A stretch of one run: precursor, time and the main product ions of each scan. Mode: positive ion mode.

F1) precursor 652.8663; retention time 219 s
	409.202 / 999
	583.323 / 715
	508.273 / 691
	169.111 / 557
	381.205 / 552
	455.260 / 499
	342.171 / 457
	116.042 / 397
	310.128 / 397
	584.326 / 275
	227.085 / 254
	410.205 / 244
	480.278 / 222
	245.104 / 220
	509.277 / 219
	226.101 / 197
	607.344 / 197
	197.109 / 193
	427.264 / 188
	120.053 / 157
	292.116 / 155
	296.184 / 145

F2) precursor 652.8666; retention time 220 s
	409.201 / 999
	583.323 / 774
	381.205 / 643
	508.273 / 626
	169.111 / 606
	455.260 / 531
	342.172 / 518
	116.042 / 457
	245.102 / 405
	310.128 / 371
	227.086 / 328
	584.325 / 288
	197.109 / 275
	120.053 / 261
	226.101 / 259
	70.030 / 249
	410.205 / 244
	427.264 / 231
	509.277 / 220
	480.278 / 200
	472.287 / 196
	292.117 / 184

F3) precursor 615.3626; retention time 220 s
	342.171 / 999
	116.042 / 916
	583.323 / 704
	455.261 / 686
	227.086 / 513
	120.053 / 487
	245.112 / 452
	427.266 / 356
	211.126 / 350
	183.128 / 345
	226.102 / 341
	217.115 / 324
	70.030 / 309
	86.064 / 294
	584.324 / 286
	195.093 / 281
	169.111 / 270
	343.174 / 257
	472.288 / 255
	358.204 / 241
	456.262 / 238
	308.184 / 237

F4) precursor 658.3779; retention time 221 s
	245.098 / 999
	583.323 / 391
	342.172 / 260
	455.259 / 229
	120.053 / 160
	70.030 / 157
	360.182 / 145
	584.326 / 144
	246.101 / 129
	183.128 / 128
	263.125 / 121
	472.288 / 113
	427.264 / 110
	217.117 / 102
	211.126 / 100
	86.064 / 96
	638.352 / 95
	169.111 / 89
	195.093 / 86
	456.262 / 83
	197.108 / 82
	555.328 / 70

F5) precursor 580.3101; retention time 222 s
	169.111 / 999
	86.063 / 710
	70.030 / 488
	231.154 / 441
	263.124 / 407
	118.059 / 325
	197.109 / 325
	424.205 / 304
	195.056 / 284
	167.060 / 237
	500.281 / 184
	213.069 / 181
	120.053 / 166
	183.128 / 163
	338.126 / 159
	241.065 / 157
	409.201 / 154
	433.872 / 152
	84.011 / 146

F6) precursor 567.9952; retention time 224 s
	169.111 / 999
	338.124 / 401
	437.197 / 332
	197.109 / 291
	86.064 / 289
	409.201 / 286
	231.153 / 269
	70.030 / 196
	183.128 / 176
	510.799 / 172
	118.058 / 139
	404.719 / 113
	511.300 / 107
	241.066 / 93
	211.125 / 92
	170.115 / 92
	339.128 / 91
	438.201 / 88
	410.204 / 82
	496.803 / 75
	213.069 / 72
	550.286 / 72

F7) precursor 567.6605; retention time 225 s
	169.111 / 999
	338.125 / 421
	437.197 / 412
	409.201 / 324
	231.153 / 316
	197.109 / 284
	86.064 / 282
	70.030 / 240
	510.799 / 218
	183.128 / 175
	118.058 / 153
	511.301 / 132
	170.115 / 131
	404.718 / 127
	438.201 / 106
	241.066 / 104
	339.127 / 99
	211.125 / 95
	550.285 / 84
	213.069 / 82
	410.204 / 82
	496.801 / 78

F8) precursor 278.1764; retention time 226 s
	191.065 / 999
	218.091 / 681
	233.116 / 662
	117.042 / 588
	105.040 / 541
	205.082 / 532
	91.023 / 410
	155.062 / 375
	179.064 / 359
	204.074 / 331
	203.066 / 301
	178.056 / 300
	278.177 / 296
	192.071 / 267
	129.043 / 222
	193.081 / 156
	115.026 / 144
	217.084 / 128
	219.094 / 109
	141.044 / 102
	234.119 / 101
	206.086 / 75

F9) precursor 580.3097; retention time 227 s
	169.111 / 999
	86.064 / 660
	263.124 / 557
	231.153 / 458
	70.030 / 448
	424.207 / 315
	118.058 / 295
	197.108 / 260
	195.057 / 196
	500.283 / 191
	183.130 / 185
	110.042 / 180
	167.059 / 173
	241.067 / 170
	129.076 / 170
	72.046 / 168
	213.069 / 164
	84.012 / 158
	338.125 / 151
	120.053 / 143
	433.873 / 136
	226.137 / 132

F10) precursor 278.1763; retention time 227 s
	191.065 / 999
	218.091 / 692
	233.115 / 644
	117.042 / 612
	205.082 / 544
	105.040 / 524
	91.023 / 460
	155.062 / 396
	179.063 / 386
	204.073 / 353
	203.066 / 352
	278.176 / 291
	178.056 / 287
	129.043 / 251
	192.070 / 236
	115.026 / 162
	193.080 / 160
	217.083 / 124
	234.119 / 113
	219.095 / 111
	141.045 / 99
	206.085 / 85

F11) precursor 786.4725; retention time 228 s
	231.153 / 999
	211.125 / 551
	183.129 / 523
	441.302 / 511
	86.064 / 493
	393.242 / 405
	478.261 / 388
	421.237 / 370
	566.318 / 296
	324.217 / 264
	566.819 / 262
	280.152 / 259
	614.845 / 254
	552.320 / 228
	70.030 / 191
	615.346 / 189
	442.305 / 182
	552.822 / 173
	671.891 / 168
	308.149 / 160
	232.156 / 159
	671.386 / 155

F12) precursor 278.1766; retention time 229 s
	191.065 / 999
	218.091 / 739
	117.042 / 657
	233.115 / 601
	205.081 / 585
	105.040 / 552
	91.023 / 512
	204.074 / 433
	155.061 / 396
	203.066 / 388
	178.056 / 387
	179.063 / 376
	192.071 / 329
	129.043 / 260
	278.176 / 233
	193.080 / 169
	115.026 / 163
	217.083 / 157
	219.095 / 113
	190.057 / 101
	234.119 / 100
	84.048 / 98

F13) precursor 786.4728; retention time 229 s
	231.154 / 999
	183.128 / 647
	441.301 / 593
	211.125 / 589
	86.064 / 576
	478.261 / 504
	393.242 / 460
	421.239 / 400
	189.066 / 367
	280.152 / 321
	566.317 / 320
	324.216 / 282
	360.183 / 279
	614.845 / 274
	70.030 / 273
	615.347 / 248
	566.816 / 224
	263.124 / 223
	308.149 / 214
	552.818 / 199
	552.318 / 186
	229.138 / 184

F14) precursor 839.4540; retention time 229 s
	508.273 / 999
	409.202 / 889
	583.324 / 537
	607.344 / 387
	381.206 / 328
	489.234 / 305
	509.277 / 287
	227.085 / 254
	480.278 / 235
	410.204 / 223
	169.111 / 192
	584.325 / 190
	310.129 / 184
	263.127 / 155
	455.260 / 148
	608.347 / 138
	809.421 / 130
	340.178 / 123
	342.172 / 93
	296.184 / 86
	382.208 / 81
	360.184 / 80

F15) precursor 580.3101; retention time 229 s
	263.123 / 999
	169.111 / 765
	229.137 / 701
	70.030 / 678
	86.064 / 584
	239.123 / 500
	110.042 / 410
	197.108 / 342
	129.075 / 272
	226.138 / 261
	120.053 / 242
	231.153 / 210
	84.048 / 204
	264.128 / 200
	195.056 / 178
	217.113 / 175
	424.206 / 169
	326.159 / 160
	115.058 / 158
	181.077 / 157
	189.067 / 154
	377.184 / 154

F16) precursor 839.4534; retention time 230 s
	508.274 / 999
	409.202 / 940
	583.324 / 530
	381.205 / 386
	607.344 / 357
	227.085 / 321
	489.234 / 313
	169.111 / 288
	509.276 / 276
	480.278 / 253
	410.203 / 247
	263.126 / 238
	584.325 / 217
	310.127 / 213
	455.260 / 182
	340.177 / 162
	189.067 / 153
	809.424 / 137
	608.346 / 134
	360.182 / 130
	342.171 / 127
	197.109 / 119

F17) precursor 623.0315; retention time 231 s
	540.004 / 999
	623.031 / 923
	477.985 / 393
	558.015 / 313
	189.067 / 242
	393.964 / 222
	475.989 / 218
	455.982 / 207
	413.970 / 142
	415.965 / 133
	331.944 / 125
	541.006 / 99
	229.137 / 93
	289.930 / 85
	351.950 / 80
	457.976 / 65
	290.914 / 51
	171.054 / 50
	333.939 / 48
	86.027 / 47
	353.946 / 44
	329.948 / 43

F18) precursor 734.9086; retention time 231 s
	189.066 / 999
	86.064 / 121
	190.070 / 112
	263.124 / 111
	120.053 / 85
	680.398 / 80
	227.086 / 79
	86.027 / 76
	583.324 / 71
	70.030 / 63
	171.055 / 53
	229.137 / 53
	188.083 / 48
	199.090 / 48
	169.111 / 46
	644.013 / 45
	488.245 / 45
	455.259 / 41
	318.135 / 40
	601.331 / 40
	284.109 / 39
	567.311 / 37

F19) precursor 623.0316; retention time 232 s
	540.004 / 999
	623.031 / 896
	477.985 / 389
	558.015 / 333
	189.067 / 267
	475.990 / 236
	393.963 / 236
	455.983 / 224
	413.970 / 165
	415.967 / 145
	331.944 / 135
	541.006 / 99
	351.951 / 95
	289.931 / 77
	457.979 / 67
	171.054 / 59
	269.923 / 52
	229.138 / 52
	86.028 / 49
	287.935 / 48
	290.914 / 48
	373.955 / 48

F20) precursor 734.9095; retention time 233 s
	189.066 / 999
	86.064 / 150
	263.122 / 103
	86.028 / 100
	190.069 / 100
	644.013 / 93
	120.053 / 88
	70.030 / 82
	227.084 / 78
	680.400 / 77
	229.138 / 72
	169.110 / 70
	171.055 / 68
	583.321 / 63
	601.334 / 63
	132.039 / 56
	155.056 / 53
	183.129 / 53
	188.080 / 48
	197.109 / 46
	652.401 / 46
	573.337 / 45

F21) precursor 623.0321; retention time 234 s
	540.004 / 999
	623.031 / 880
	477.985 / 400
	558.015 / 325
	393.963 / 245
	475.988 / 237
	455.982 / 202
	189.067 / 159
	413.970 / 157
	415.966 / 130
	331.943 / 128
	541.006 / 97
	351.951 / 90
	457.978 / 73
	289.930 / 72
	353.945 / 55
	269.923 / 52
	287.935 / 50
	171.055 / 50
	395.959 / 47
	373.957 / 47
	125.964 / 44

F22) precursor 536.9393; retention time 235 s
	263.124 / 999
	129.075 / 428
	169.111 / 351
	226.137 / 347
	70.030 / 331
	84.048 / 238
	120.053 / 222
	166.063 / 216
	197.109 / 202
	136.049 / 180
	535.321 / 175
	245.110 / 165
	217.115 / 158
	389.180 / 150
	110.042 / 136
	86.027 / 125
	264.129 / 124
	240.118 / 122
	115.058 / 116
	86.064 / 111
	326.160 / 107
	227.085 / 106

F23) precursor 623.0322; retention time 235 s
	540.004 / 999
	623.032 / 849
	477.985 / 385
	558.015 / 341
	393.963 / 247
	475.990 / 239
	455.982 / 224
	413.969 / 170
	415.966 / 143
	331.943 / 130
	189.066 / 116
	351.951 / 106
	541.006 / 100
	289.930 / 87
	457.978 / 75
	269.923 / 59
	287.935 / 52
	395.960 / 51
	373.955 / 51
	333.938 / 50
	329.947 / 49
	291.925 / 47

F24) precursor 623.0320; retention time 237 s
	540.004 / 999
	623.032 / 840
	477.985 / 377
	558.015 / 330
	475.989 / 257
	189.067 / 241
	393.963 / 240
	455.981 / 196
	413.970 / 156
	415.966 / 140
	331.943 / 122
	351.950 / 100
	541.006 / 90
	289.931 / 81
	457.978 / 71
	353.946 / 53
	287.934 / 49
	291.926 / 49
	290.915 / 47
	269.923 / 46
	125.964 / 45
	171.055 / 44

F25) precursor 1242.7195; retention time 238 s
	1242.719 / 999
	601.335 / 470
	789.417 / 468
	1054.639 / 376
	790.422 / 215
	573.338 / 195
	884.529 / 153
	1055.639 / 149
	602.335 / 144
	488.247 / 140
	771.439 / 134
	426.300 / 122
	941.546 / 93
	189.065 / 88
	341.207 / 84
	454.297 / 82
	318.133 / 78
	885.534 / 76
	360.183 / 70
	431.220 / 69
	1056.643 / 68
	171.055 / 65

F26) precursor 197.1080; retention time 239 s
	154.049 / 999
	98.029 / 508
	70.030 / 324
	98.944 / 323
	124.084 / 285
	197.108 / 272
	169.110 / 170
	141.114 / 135
	72.046 / 102
	100.044 / 83
	153.044 / 73
	132.932 / 71
	137.045 / 69
	111.956 / 65
	105.041 / 63
	136.993 / 61
	126.052 / 57
	124.988 / 55
	110.040 / 54
	116.959 / 53
	92.988 / 51
	130.978 / 50

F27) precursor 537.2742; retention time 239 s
	263.123 / 999
	129.075 / 445
	169.111 / 395
	226.136 / 357
	70.029 / 339
	120.053 / 312
	136.050 / 281
	84.047 / 213
	217.115 / 186
	535.322 / 179
	197.108 / 176
	264.127 / 173
	166.063 / 172
	181.075 / 133
	86.064 / 130
	245.114 / 127
	389.178 / 126
	155.058 / 124
	371.168 / 122
	326.161 / 117
	240.117 / 113
	371.198 / 110

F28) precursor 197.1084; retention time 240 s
	154.050 / 999
	98.030 / 490
	124.086 / 482
	70.030 / 479
	169.111 / 290
	98.945 / 240
	197.109 / 207
	100.046 / 159
	132.934 / 150
	153.043 / 139
	72.046 / 111
	141.115 / 105
	116.958 / 95
	137.044 / 79
	130.974 / 73
	112.000 / 68
	112.962 / 65
	150.947 / 60
	126.049 / 58
	195.093 / 54
	125.043 / 49
	106.980 / 48

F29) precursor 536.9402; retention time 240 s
	263.124 / 999
	169.111 / 339
	129.074 / 289
	70.030 / 282
	136.051 / 278
	120.053 / 274
	226.137 / 267
	84.048 / 225
	217.116 / 211
	326.161 / 188
	535.318 / 186
	264.128 / 167
	197.107 / 157
	240.119 / 154
	155.058 / 138
	110.042 / 136
	245.114 / 122
	116.042 / 120
	115.058 / 118
	389.181 / 113
	86.063 / 113
	102.024 / 113

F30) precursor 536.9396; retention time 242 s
	263.124 / 999
	129.075 / 430
	169.112 / 291
	70.030 / 280
	120.052 / 264
	226.137 / 233
	84.047 / 213
	264.126 / 179
	326.160 / 173
	136.049 / 171
	110.043 / 164
	535.321 / 151
	389.180 / 139
	217.116 / 133
	166.064 / 129
	240.115 / 127
	116.042 / 124
	197.108 / 122
	155.056 / 93
	227.087 / 86
	245.107 / 80
	371.166 / 80

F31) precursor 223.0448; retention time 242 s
	208.993 / 999
	207.013 / 650
	190.980 / 569
	209.993 / 130
	210.989 / 99
	169.012 / 96
	191.980 / 81
	148.987 / 79
	132.987 / 64
	208.015 / 59
	196.955 / 56
	73.014 / 53
	164.961 / 50
	180.959 / 49
	110.044 / 46
	152.979 / 45
	192.977 / 39
	162.947 / 36
	130.975 / 36
	189.002 / 34
	150.998 / 34
	105.042 / 32

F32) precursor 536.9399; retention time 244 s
	263.124 / 999
	129.075 / 537
	70.030 / 375
	169.111 / 371
	226.138 / 341
	120.052 / 253
	84.048 / 243
	217.115 / 180
	389.179 / 168
	136.050 / 166
	535.321 / 155
	110.042 / 154
	264.128 / 152
	197.108 / 141
	102.024 / 127
	229.136 / 125
	240.118 / 118
	326.159 / 103
	181.075 / 102
	258.129 / 102
	209.073 / 100
	86.063 / 100

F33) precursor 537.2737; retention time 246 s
	263.124 / 999
	129.076 / 399
	169.111 / 351
	70.030 / 321
	120.053 / 320
	226.138 / 301
	217.115 / 192
	136.050 / 189
	84.047 / 188
	110.042 / 178
	389.175 / 175
	171.054 / 164
	264.128 / 148
	535.323 / 148
	245.111 / 142
	116.043 / 134
	181.077 / 131
	181.113 / 120
	240.119 / 112
	155.058 / 104
	258.132 / 102
	389.209 / 95

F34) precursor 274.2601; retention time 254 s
	274.260 / 999
	256.249 / 261
	88.043 / 110
	70.031 / 63
	130.975 / 46
	106.055 / 44
	191.065 / 41
	203.068 / 35
	167.001 / 34
	91.022 / 33
	257.250 / 31
	212.222 / 29
	121.042 / 26
	117.041 / 25
	179.084 / 25
	211.122 / 24
	102.061 / 20
	147.091 / 20
	134.967 / 19
	249.135 / 19

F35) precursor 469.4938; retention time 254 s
	129.075 / 999
	136.049 / 842
	263.123 / 632
	70.029 / 609
	226.137 / 515
	266.148 / 510
	120.053 / 499
	169.111 / 493
	110.042 / 444
	217.115 / 404
	84.048 / 370
	231.108 / 353
	102.025 / 338
	84.012 / 293
	389.213 / 256
	130.976 / 248
	166.063 / 240
	245.114 / 221
	254.133 / 190
	361.214 / 179
	274.139 / 175
	116.043 / 164

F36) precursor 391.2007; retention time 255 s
	391.201 / 999
	389.214 / 110
	120.053 / 63
	110.043 / 53
	129.077 / 45
	70.030 / 43
	130.974 / 32
	84.048 / 29
	148.992 / 24
	211.129 / 19
	86.063 / 18
	113.031 / 17
	197.114 / 16
	171.043 / 15
	116.036 / 14
	241.107 / 14
	109.035 / 13
	353.212 / 13
	134.068 / 13
	163.092 / 12
	173.106 / 12
	351.146 / 12

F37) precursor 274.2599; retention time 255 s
	274.259 / 999
	256.246 / 150
	88.042 / 134
	106.057 / 96
	235.148 / 89
	130.978 / 74
	155.061 / 64
	257.253 / 52
	105.038 / 48
	102.061 / 45
	178.056 / 44
	70.029 / 36
	91.023 / 34

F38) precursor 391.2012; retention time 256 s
	391.201 / 999
	389.211 / 142
	120.053 / 37
	129.075 / 37
	70.030 / 36
	110.042 / 33
	136.048 / 33
	86.064 / 24
	373.173 / 23
	130.974 / 23
	197.111 / 20
	245.113 / 19
	84.047 / 18
	371.227 / 17
	233.148 / 15
	303.116 / 15
	169.075 / 14
	143.054 / 14
	251.108 / 14
	157.081 / 13
	148.987 / 12
	300.158 / 12

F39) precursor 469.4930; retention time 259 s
	263.124 / 999
	136.050 / 546
	129.075 / 517
	226.138 / 500
	70.030 / 487
	217.115 / 448
	110.043 / 424
	84.048 / 383
	266.146 / 351
	231.106 / 338
	169.111 / 312
	120.055 / 301
	238.080 / 280
	166.066 / 240
	102.024 / 182
	115.060 / 177
	84.011 / 156
	127.060 / 150
	197.110 / 150
	264.127 / 139
	130.076 / 132
	130.975 / 128

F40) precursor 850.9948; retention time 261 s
	437.198 / 999
	169.111 / 655
	550.285 / 472
	231.154 / 430
	441.299 / 354
	338.123 / 326
	438.199 / 321
	409.205 / 312
	86.064 / 301
	183.129 / 280
	263.126 / 238
	644.008 / 218
	324.216 / 199
	197.111 / 187
	120.053 / 185
	442.302 / 169
	86.028 / 157
	211.125 / 156
	155.057 / 152
	70.030 / 142
	341.175 / 142
	171.054 / 141

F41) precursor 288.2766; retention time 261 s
	288.276 / 999
	106.057 / 318
	88.044 / 222
	70.030 / 103
	130.975 / 93
	110.042 / 68
	270.264 / 65
	113.030 / 52
	148.988 / 45
	71.050 / 35
	102.061 / 32
	84.050 / 30
	119.057 / 29
	86.062 / 29

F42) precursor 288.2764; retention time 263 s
	288.277 / 999
	88.043 / 324
	106.057 / 200
	70.030 / 123
	110.041 / 122
	130.976 / 64
	113.030 / 61
	145.026 / 40
	71.052 / 38
	148.989 / 36
	93.036 / 35
	178.107 / 34

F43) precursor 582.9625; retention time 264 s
	263.124 / 999
	70.030 / 319
	129.074 / 271
	169.110 / 255
	226.136 / 240
	110.043 / 226
	217.117 / 176
	155.057 / 175
	120.053 / 171
	171.055 / 166
	558.011 / 152
	326.160 / 148
	181.073 / 146
	189.067 / 132
	264.126 / 132
	377.182 / 128
	166.062 / 125
	86.065 / 124
	127.059 / 110
	261.113 / 105
	526.239 / 103
	197.112 / 98

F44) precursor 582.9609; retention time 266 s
	263.125 / 999
	70.030 / 401
	129.075 / 287
	110.042 / 280
	86.064 / 273
	226.139 / 273
	581.266 / 270
	266.146 / 198
	169.113 / 183
	155.058 / 179
	326.158 / 152
	120.052 / 143
	217.114 / 128
	264.130 / 125
	189.066 / 124
	489.228 / 117
	171.053 / 116
	558.023 / 110
	115.058 / 102
	209.072 / 97
	245.111 / 97
	102.023 / 95

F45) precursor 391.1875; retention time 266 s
	391.186 / 999
	374.183 / 880
	359.159 / 527
	375.186 / 281
	211.060 / 275
	335.125 / 239
	318.117 / 127
	360.165 / 122
	389.214 / 111
	376.185 / 85
	227.055 / 76
	195.028 / 57
	212.062 / 46
	110.042 / 41
	336.121 / 38
	154.991 / 37
	303.094 / 37
	181.045 / 35
	319.121 / 33
	70.029 / 26
	129.075 / 26
	179.033 / 26

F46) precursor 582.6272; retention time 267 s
	263.125 / 999
	169.111 / 291
	70.029 / 290
	129.075 / 287
	110.044 / 232
	84.048 / 222
	283.005 / 209
	171.056 / 195
	209.072 / 182
	226.138 / 170
	115.059 / 163
	217.113 / 161
	266.144 / 144
	155.056 / 130
	579.353 / 128
	120.054 / 122
	320.155 / 112
	102.024 / 106
	197.108 / 105
	264.129 / 97
	136.049 / 95
	558.017 / 94

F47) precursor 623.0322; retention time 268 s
	540.004 / 999
	623.031 / 851
	477.985 / 423
	558.015 / 379
	393.963 / 268
	475.989 / 262
	455.982 / 235
	413.971 / 180
	331.944 / 156
	415.965 / 141
	351.950 / 112
	541.006 / 98
	289.930 / 95
	457.978 / 67
	353.946 / 66
	287.935 / 63
	269.923 / 61
	373.955 / 58
	125.965 / 55
	329.947 / 54
	395.959 / 53
	290.914 / 48

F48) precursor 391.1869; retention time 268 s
	374.182 / 999
	391.186 / 970
	359.159 / 503
	375.186 / 361
	211.060 / 341
	335.122 / 231
	318.116 / 146
	360.160 / 144
	389.215 / 134
	154.992 / 65
	336.126 / 65
	376.185 / 62
	361.158 / 59
	212.062 / 58
	227.055 / 56
	303.094 / 52
	195.028 / 48
	110.042 / 45
	195.064 / 42
	70.031 / 40
	193.044 / 32
	129.077 / 31

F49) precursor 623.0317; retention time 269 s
	540.004 / 999
	623.031 / 790
	477.985 / 377
	558.015 / 354
	393.963 / 272
	475.989 / 243
	455.982 / 214
	413.971 / 158
	331.944 / 144
	415.966 / 137
	351.950 / 94
	541.005 / 83
	289.931 / 79
	457.977 / 60
	269.923 / 57
	125.965 / 53
	395.958 / 52
	353.945 / 47
	291.925 / 45
	290.914 / 44
	311.936 / 42
	329.947 / 42

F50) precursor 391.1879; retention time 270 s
	359.156 / 999
	374.182 / 841
	389.212 / 717
	130.976 / 443
	129.076 / 404
	120.053 / 392
	110.044 / 389
	115.059 / 371
	197.109 / 340
	136.050 / 331
	84.046 / 283
	86.064 / 276
	211.061 / 276
	316.982 / 246
	169.110 / 240
	318.114 / 228
	155.053 / 219
	195.027 / 216
	70.031 / 207
	154.995 / 207
	211.127 / 203
	148.988 / 200

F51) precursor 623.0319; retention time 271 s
	540.003 / 999
	623.031 / 881
	477.984 / 371
	558.015 / 332
	475.990 / 241
	393.963 / 229
	455.981 / 204
	413.970 / 156
	415.965 / 137
	331.943 / 136
	541.006 / 101
	351.949 / 90
	289.929 / 80
	457.978 / 71
	290.916 / 54
	269.923 / 52
	287.934 / 51
	329.948 / 51
	373.957 / 48
	353.948 / 48
	291.926 / 44
	395.959 / 42

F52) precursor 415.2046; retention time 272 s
	119.057 / 999
	120.061 / 124
	107.056 / 121
	135.054 / 118
	91.022 / 64
	133.037 / 23
	136.057 / 22
	105.039 / 20
	117.041 / 18
	104.031 / 17
	103.025 / 16

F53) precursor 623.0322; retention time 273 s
	540.004 / 999
	623.031 / 925
	477.985 / 372
	558.014 / 330
	475.989 / 220
	393.963 / 213
	455.982 / 199
	413.969 / 143
	331.944 / 126
	415.965 / 124
	541.006 / 102
	351.950 / 88
	457.977 / 68
	289.930 / 67
	269.923 / 56
	329.947 / 50
	353.944 / 48
	373.956 / 45
	395.958 / 45
	291.926 / 41
	290.915 / 41
	333.937 / 37

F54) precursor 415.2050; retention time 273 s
	119.058 / 999
	135.054 / 156
	120.061 / 127
	107.056 / 87
	91.022 / 52
	133.039 / 31
	117.041 / 25
	136.056 / 25
	110.040 / 16
	104.031 / 15
	129.074 / 14
	105.040 / 14
	108.061 / 12
	103.024 / 12
	83.016 / 12
	130.037 / 11
	121.065 / 10
	111.015 / 10

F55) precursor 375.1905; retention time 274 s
	358.187 / 999
	375.190 / 952
	343.163 / 719
	359.190 / 284
	211.060 / 194
	344.166 / 191
	319.125 / 111
	179.031 / 96
	302.121 / 80
	360.187 / 59
	195.064 / 57
	154.992 / 48
	345.163 / 45
	287.096 / 38
	212.064 / 33
	320.128 / 26
	138.996 / 24
	315.130 / 23
	194.056 / 22
	126.994 / 21
	303.125 / 18
	149.071 / 17

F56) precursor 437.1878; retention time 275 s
	397.173 / 999
	437.187 / 510
	398.176 / 237
	415.184 / 169
	375.190 / 76
	399.174 / 47
	416.186 / 43
	421.181 / 34
	358.188 / 28
	421.684 / 25
	129.076 / 23
	120.054 / 22
	110.042 / 21
	435.265 / 20
	136.049 / 20
	412.179 / 19
	84.047 / 16
	303.108 / 16
	229.136 / 15
	115.058 / 13
	376.196 / 12
	84.012 / 12

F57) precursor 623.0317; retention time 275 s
	540.003 / 999
	623.031 / 901
	477.984 / 369
	558.014 / 314
	475.990 / 237
	393.963 / 230
	455.983 / 188
	413.970 / 147
	415.966 / 136
	331.944 / 125
	541.006 / 77
	351.950 / 72
	289.930 / 61
	457.978 / 59
	287.935 / 47
	353.945 / 46
	290.914 / 45
	373.956 / 44
	395.960 / 43
	269.924 / 41
	329.948 / 39
	291.926 / 38

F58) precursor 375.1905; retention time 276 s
	358.187 / 999
	375.190 / 901
	343.163 / 751
	359.190 / 294
	344.166 / 210
	211.060 / 199
	319.125 / 114
	179.031 / 106
	302.121 / 78
	360.188 / 64
	195.063 / 60
	154.993 / 55
	345.163 / 40
	287.097 / 38
	212.064 / 36
	138.996 / 27
	315.129 / 26
	320.128 / 23
	126.994 / 22
	194.056 / 20
	303.125 / 19
	149.071 / 17

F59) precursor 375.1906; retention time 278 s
	358.187 / 999
	375.190 / 834
	343.163 / 767
	359.190 / 269
	344.166 / 194
	211.060 / 192
	179.031 / 115
	319.124 / 99
	302.122 / 70
	154.992 / 58
	360.187 / 58
	195.063 / 52
	345.164 / 45
	287.098 / 42
	212.064 / 38
	315.129 / 33
	194.056 / 30
	138.996 / 29
	126.994 / 28
	303.124 / 23
	320.128 / 21
	153.013 / 17

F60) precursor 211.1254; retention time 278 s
	154.049 / 999
	98.029 / 942
	138.103 / 613
	211.125 / 609
	70.030 / 524
	183.128 / 396
	114.063 / 323
	153.042 / 187
	86.064 / 160
	127.059 / 102
	155.053 / 101
	92.989 / 82
	148.986 / 79
	65.003 / 67
	155.130 / 67
	139.101 / 63
	72.010 / 60
	125.045 / 60
	110.034 / 59
	209.137 / 59
	150.035 / 57
	194.098 / 57

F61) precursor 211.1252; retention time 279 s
	154.050 / 999
	138.102 / 692
	211.126 / 677
	70.030 / 659
	98.030 / 622
	183.128 / 375
	114.064 / 347
	86.063 / 288
	153.042 / 171
	72.011 / 143
	130.974 / 135
	155.130 / 115
	155.054 / 114
	84.048 / 111
	111.999 / 106
	194.097 / 97
	109.046 / 75
	126.101 / 68
	110.032 / 61
	126.051 / 56
	139.105 / 53
	194.075 / 50

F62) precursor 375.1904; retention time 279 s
	358.186 / 999
	375.190 / 790
	343.162 / 707
	359.189 / 291
	344.166 / 198
	211.060 / 171
	302.122 / 135
	179.030 / 105
	319.123 / 101
	130.975 / 97
	148.988 / 90
	154.992 / 67
	360.184 / 64
	70.031 / 53
	167.000 / 52
	212.063 / 49
	345.159 / 48
	129.073 / 44
	195.060 / 44
	84.048 / 43
	149.071 / 41
	138.996 / 39

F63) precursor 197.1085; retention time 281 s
	154.049 / 999
	98.029 / 681
	70.031 / 416
	124.085 / 364
	197.109 / 302
	169.110 / 264
	153.041 / 140
	100.045 / 138
	105.003 / 129
	119.022 / 94
	116.957 / 88
	155.054 / 64
	98.945 / 62
	121.001 / 58
	126.052 / 56
	132.931 / 55
	141.115 / 55
	111.998 / 51
	169.077 / 49
	195.091 / 48
	141.042 / 47
	123.052 / 46

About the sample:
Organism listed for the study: Skin microbe isolates
Acquired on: impact HD
Run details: medium: TSB; setting: human skin isolate; material: culture extract of skin isolate; extract: SPE HLB, 100% MeOH elution
Study: Human Skin Microbiome Isolates
